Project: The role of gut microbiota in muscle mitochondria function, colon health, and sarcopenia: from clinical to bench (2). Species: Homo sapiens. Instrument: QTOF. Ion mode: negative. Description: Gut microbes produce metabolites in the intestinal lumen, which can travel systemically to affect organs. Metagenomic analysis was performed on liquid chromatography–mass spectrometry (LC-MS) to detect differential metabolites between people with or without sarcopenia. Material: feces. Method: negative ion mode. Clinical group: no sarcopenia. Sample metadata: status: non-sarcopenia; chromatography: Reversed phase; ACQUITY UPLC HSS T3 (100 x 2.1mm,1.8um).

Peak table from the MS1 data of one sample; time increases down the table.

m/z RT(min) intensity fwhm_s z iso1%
476.976 4.57 7.7e2 3 - -
403.027 4.57 7.1e2 4 - -
355.158 4.57 6.9e2 4 - -
235.065 4.57 6.2e2 5 - -
352.113 4.57 5.4e2 2 - -
143.071 4.57 4.7e2 4 - -
177.845 4.57 4.3e2 32 - -
428.131 4.57 4.1e2 2 - -
312.124 4.58 7.0e2 4 - -
349.176 4.58 4.6e2 6 - -
441.001 4.58 4.5e2 2 - -
113.989 4.58 3.2e2 9 - -
455.977 4.59 4.1e2 4 - -
255.114 4.59 3.6e2 2 - -
356.134 4.60 8.9e2 5 - -
295.886 4.60 7.0e2 3 - -
357.156 4.60 6.9e2 6 - -
307.167 4.60 6.0e2 2 - -
418.003 4.60 5.4e2 5 - -
384.177 4.60 5.2e2 5 - -
254.994 4.60 4.9e2 3 - -
420.000 4.60 3.4e2 4 - -
201.113 4.60 3.2e2 10 - -
135.046 4.61 1.0e3 3 - -
217.049 4.61 8.7e2 4 - -
293.080 4.61 8.2e2 2 - -
297.883 4.61 7.5e2 3 - -
293.035 4.61 7.5e2 4 - -
179.071 4.61 6.7e2 4 - -
220.023 4.61 6.2e2 3 - -
453.980 4.61 4.9e2 4 - -
296.008 4.61 4.8e2 3 - -
432.032 4.61 4.1e2 2 - -
528.316 4.62 5.9e2 2 - -
275.128 4.62 4.9e2 2 - -
380.146 4.62 4.8e2 2 - -
633.252 4.62 4.6e2 2 - -
129.056 4.62 4.5e2 4 - -
345.227 4.62 4.4e2 6 - -
193.004 4.62 3.7e2 2 - -
245.139 4.62 1.1e3 4 - -
339.181 4.62 6.8e2 3 - -
259.182 4.62 3.6e2 4 - -
160.810 4.64 4.4e2 4 - -
285.964 4.64 3.7e2 15 - -
119.947 4.64 3.3e2 12 - -
217.851 4.65 3.6e2 17 - -
166.865 4.65 3.4e2 6 - -
526.282 4.66 1.1e3 4 - -
619.274 4.66 4.2e2 2 - -
215.129 4.66 4.0e2 27 - -
174.056 4.67 8.2e2 3 - -
128.051 4.67 5.9e2 2 - -
170.884 4.67 3.3e2 5 - -
359.208 4.67 2.7e2 8 - -
144.045 4.67 7.3e2 2 - -
573.270 4.67 3.2e2 2 - -
213.113 4.68 3.5e2 9 - -
201.888 4.68 3.0e2 4 - -
297.097 4.69 1.2e3 3 - -
955.968 4.69 3.6e2 43 - -
273.077 4.70 7.1e2 3 - -
331.154 4.70 6.5e2 6 - -
607.165 4.70 5.7e2 2 - -
394.150 4.70 5.1e2 4 - -
178.834 4.71 6.6e2 38 - -
267.073 4.71 5.1e2 4 - -
568.293 4.72 7.8e2 2 - -
392.134 4.72 5.1e2 3 - -
689.283 4.72 4.5e2 4 - -
393.064 4.72 4.1e2 4 - -
604.202 4.72 3.7e2 2 - -
654.311 4.72 1.1e3 5 1 39
549.343 4.73 1.1e3 4 1 50
199.097 4.73 9.6e2 4 - -
678.309 4.73 8.8e2 4 1 56
378.118 4.73 8.5e2 3 - -
615.314 4.73 7.0e2 4 - -
694.274 4.73 6.5e2 4 - -
713.281 4.73 5.8e2 5 1 44
651.289 4.73 5.2e2 4 - -
239.129 4.73 4.5e2 4 - -
367.988 4.73 4.5e2 2 - -
609.327 4.73 4.3e2 2 - -
627.337 4.73 4.1e2 3 - -
627.292 4.73 3.6e2 4 - -
729.249 4.73 3.0e2 2 - -
315.123 4.74 1.3e3 4 - -
155.107 4.74 4.7e2 3 - -
407.174 4.74 3.9e2 10 - -
693.258 4.74 3.6e2 2 - -
983.990 4.74 3.1e2 22 - -
380.145 4.75 6.0e2 2 - -
257.131 4.75 4.7e2 2 - -
652.295 4.75 4.4e2 4 - -
406.207 4.75 3.1e2 6 - -
653.290 4.75 2.7e2 3 - -
494.287 4.77 3.2e2 4 - -
201.025 4.77 3.1e2 13 - -
591.210 4.78 1.0e3 3 - -
